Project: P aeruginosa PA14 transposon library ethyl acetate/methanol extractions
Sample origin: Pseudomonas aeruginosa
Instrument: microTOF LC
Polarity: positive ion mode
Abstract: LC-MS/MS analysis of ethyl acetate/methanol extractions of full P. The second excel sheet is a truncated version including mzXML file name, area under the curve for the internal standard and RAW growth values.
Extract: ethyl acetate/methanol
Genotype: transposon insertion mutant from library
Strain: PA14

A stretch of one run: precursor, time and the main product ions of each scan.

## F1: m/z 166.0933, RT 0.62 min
62.0873	21
77.0391	164
79.0556	42
80.0513	41
91.0541	154
93.0707	185
95.0507	171
102.0464	84
103.0560	999
104.0568	98
105.0475	181
118.0634	23
119.0723	28
120.0834	741
121.0851	58

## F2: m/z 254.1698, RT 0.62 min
98.0636	59
109.9915	33
125.0760	45
126.0824	30
147.0343	40
150.0924	71
154.0768	36
167.1206	247
177.1064	45
179.1481	39
194.1319	214
195.1152	999
196.1254	140
199.9198	40
220.1061	106

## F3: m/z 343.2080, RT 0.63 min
70.0659	91
101.1074	83
116.0724	83
130.0568	269
147.0750	376
148.0950	91
169.1314	88
173.0918	69
178.1343	123
184.1045	77
211.0709	91
214.0863	93
215.1648	85
217.1656	72
227.1052	288
244.1309	999
245.1355	274
246.1418	99

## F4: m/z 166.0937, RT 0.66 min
77.0400	115
79.0551	53
91.0566	127
92.0558	33
93.0730	68
94.0712	40
95.0499	136
102.0465	35
103.0555	976
104.0597	72
105.0471	166
106.0489	42
107.0501	49
119.0745	97
120.0823	999
121.0836	80

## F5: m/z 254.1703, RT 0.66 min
70.0676	47
84.0812	41
88.0785	64
98.0624	81
110.0784	79
122.0993	78
125.0757	126
151.0964	44
153.0693	53
166.1275	81
167.1198	341
168.1251	47
176.1237	41
194.1333	258
195.1148	999
196.1158	141
220.1249	42
237.1376	47

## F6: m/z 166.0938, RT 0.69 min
77.0401	216
79.0575	22
91.0541	115
92.0585	30
93.0715	68
95.0502	66
102.0490	25
103.0564	999
104.0584	68
105.0467	108
106.0508	30
107.0497	35
120.0837	719
121.0862	77

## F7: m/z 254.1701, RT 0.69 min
70.0676	34
80.0456	45
98.0608	85
122.0993	61
125.0715	113
147.0420	37
150.0718	67
154.0726	50
165.1432	34
167.1200	314
169.0983	37
177.0980	73
191.0795	53
194.1392	94
195.1152	999
196.1237	57
220.0967	39
252.1451	34

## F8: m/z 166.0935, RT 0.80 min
77.0395	205
78.0452	37
91.0534	47
92.0565	85
93.0696	118
94.0752	32
95.0483	94
103.0550	999
104.0568	143
105.0434	146
107.0501	79
119.0660	39
120.0828	730
121.0844	62

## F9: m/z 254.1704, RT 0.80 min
97.0786	37
98.0607	96
110.0650	47
122.0993	55
125.0735	272
167.1200	339
168.0802	37
172.0618	47
194.1271	72
195.1150	999
196.1199	98
197.0551	40
197.1803	37
198.9295	44
211.0844	53
211.1585	38
234.9488	34
241.1443	36

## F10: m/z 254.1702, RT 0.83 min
98.0614	77
122.0994	24
125.0740	223
130.1586	23
154.0772	24
167.1189	148
168.1284	37
169.1243	32
194.1290	47
195.1136	999
196.1169	83
197.1132	36
200.9305	20
209.0246	20
220.1157	21
237.1329	22

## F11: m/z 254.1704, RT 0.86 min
70.0708	31
97.0786	22
98.0609	131
114.0524	24
124.0508	22
125.0711	179
126.0752	52
136.0706	21
154.0714	39
158.0857	22
166.1348	43
167.1199	288
194.1242	35
195.1145	999
196.1179	175
197.1230	31
234.9585	27
241.9863	22

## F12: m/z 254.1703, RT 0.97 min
98.0604	174
99.0733	176
122.0993	59
125.0697	334
126.0753	77
154.0725	39
155.0710	67
156.0807	65
166.1357	43
167.1198	312
193.1024	47
194.1197	160
195.1151	999
196.1206	142
197.1178	132
223.9049	75
238.1546	43

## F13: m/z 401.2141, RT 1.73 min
70.0658	92
72.0771	51
110.0716	57
122.1415	60
127.0879	163
148.0623	98
155.0835	219
156.0866	69
169.1381	197
173.0906	51
179.1168	54
205.0839	328
253.1884	44
271.0279	44
284.1256	48
287.1478	44
302.1352	999
303.1520	85

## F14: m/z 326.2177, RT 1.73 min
69.9769	95
70.0659	120
84.0812	58
86.0978	53
100.0271	53
116.0757	108
141.1053	49
161.0810	62
183.1542	80
190.0356	64
194.1044	53
211.1399	129
213.1253	999
223.0471	66
229.0750	66
255.0274	60
300.0455	58
303.0783	80

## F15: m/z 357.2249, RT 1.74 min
70.0675	167
105.0742	130
120.0513	105
129.1062	93
130.0560	113
140.0699	79
147.0815	348
148.0681	99
168.0884	96
178.0065	85
183.1491	88
188.0691	79
189.0757	102
227.1055	258
239.1095	139
244.1324	999
245.1199	108
246.1386	116

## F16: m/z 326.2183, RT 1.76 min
70.0660	174
86.0994	111
116.0731	147
120.0555	60
146.0289	60
169.1148	42
180.0450	42
183.1518	62
185.1003	38
190.0236	42
203.0774	47
213.1261	999
214.1283	95
226.1231	41
238.0956	48
240.1161	42
263.1014	52
286.1337	40

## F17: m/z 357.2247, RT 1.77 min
70.0676	66
86.0965	76
129.1024	66
130.0535	201
147.0792	349
148.0740	87
183.1521	44
185.1645	85
188.0693	35
211.1107	36
223.1330	36
227.1024	158
228.1019	51
243.1479	32
244.1312	999
245.1382	103
246.1717	54
276.1837	34

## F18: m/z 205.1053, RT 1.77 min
91.0565	120
105.0693	68
115.0506	186
117.0596	324
118.0666	643
119.0686	111
130.0701	176
131.0710	101
132.0852	273
142.0677	311
143.0722	462
144.0829	306
145.0858	71
146.0617	999
147.0641	125
159.0943	110
170.0656	115
189.0758	130

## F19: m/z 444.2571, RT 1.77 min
70.0643	78
84.0469	102
86.0971	182
130.0568	60
140.0742	196
147.0775	59
157.0986	68
173.1325	86
184.1122	268
185.0945	243
188.0780	74
212.1003	139
215.1416	999
230.1149	653
231.1126	167
244.1294	108
329.1843	101
331.1485	60

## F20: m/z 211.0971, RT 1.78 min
93.0491	53
107.0765	61
110.0714	198
112.0802	78
144.0779	59
154.0725	51
156.0727	49
162.1020	51
168.0710	999
169.0738	103
181.0727	61
181.9143	63
182.0883	177
183.0951	379
184.0931	131
185.1003	46
196.0651	183
197.0641	65

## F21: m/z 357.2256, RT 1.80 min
70.0659	66
84.0457	34
86.0967	136
98.0608	28
129.1063	29
130.0526	124
147.0785	388
148.0695	39
183.1548	61
185.1636	54
188.0693	25
211.1427	54
227.1066	147
228.1116	45
229.1599	34
244.1317	999
245.1319	68
247.1299	28

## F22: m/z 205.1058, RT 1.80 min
91.0545	167
115.0572	206
116.0568	99
117.0616	82
118.0662	607
130.0630	166
132.0832	100
142.0653	128
143.0731	525
144.0818	346
145.0806	55
146.0616	999
147.0635	110
148.0718	53
159.0937	238
170.0687	113
171.0660	70
188.0675	65

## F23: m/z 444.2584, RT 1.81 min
70.0660	68
140.0708	352
157.0990	85
168.0638	88
171.1156	115
173.1281	91
181.0985	88
184.1096	244
185.0978	192
202.1180	248
212.1010	65
213.0885	102
214.0972	63
215.1408	999
216.1456	125
230.1152	457
231.1198	157
244.1292	195

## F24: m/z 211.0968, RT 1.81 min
59.9664	48
83.0616	37
95.0608	37
110.0752	87
115.0963	39
149.1129	48
150.1031	33
154.0756	50
159.0651	42
168.0709	999
169.0736	209
182.0910	64
183.0911	418
184.1011	121
195.1184	31
196.0648	540
197.0740	99
209.0798	30

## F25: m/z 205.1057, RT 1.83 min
91.0568	217
115.0581	241
116.0605	81
117.0610	230
118.0674	907
119.0700	72
130.0674	199
132.0840	223
142.0679	189
143.0745	738
144.0814	489
145.0817	75
146.0623	999
147.0628	99
159.0940	109
170.0609	142
188.0714	123
189.0723	58

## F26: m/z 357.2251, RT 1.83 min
70.0676	162
84.0462	53
85.0836	40
98.0608	55
102.0582	124
116.0763	40
130.0555	211
147.0791	614
148.0764	68
183.1526	58
188.0732	61
199.1365	39
208.1040	40
209.0976	47
227.1047	138
241.1172	39
244.1308	999
245.1290	88

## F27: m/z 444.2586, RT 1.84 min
70.0658	90
86.1005	64
122.0641	65
140.0735	104
147.0762	103
169.1307	82
184.1136	176
185.0989	76
185.1602	143
188.0711	158
202.1170	70
212.1007	76
213.0884	376
215.1406	590
216.1400	103
230.1146	999
231.1201	155
244.1293	311

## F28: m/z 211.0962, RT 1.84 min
78.0340	63
84.0462	55
86.0979	57
91.0522	53
110.0717	53
115.1032	55
132.0634	57
138.1231	57
160.1038	53
168.0705	999
169.0714	171
181.0737	65
182.0848	187
183.0942	719
184.0924	96
196.0648	811
197.0744	74
198.0676	67

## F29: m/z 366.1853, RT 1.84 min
70.0644	246
71.0688	93
110.0729	539
111.0724	107
119.0549	134
136.0812	389
137.0800	123
156.0807	99
166.0619	205
203.1059	999
214.1186	96
234.1270	115
235.1146	287
251.1458	222
261.1305	175
269.1532	101
293.8292	118
299.1081	96

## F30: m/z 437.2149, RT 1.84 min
70.0676	68
84.0462	75
110.0717	107
119.0549	73
136.0766	919
146.0605	196
156.0648	82
185.0918	84
188.0727	212
189.0759	189
203.1021	999
204.0444	84
207.1117	422
208.1132	176
211.1401	166
222.0965	64
229.1573	119
297.1161	82
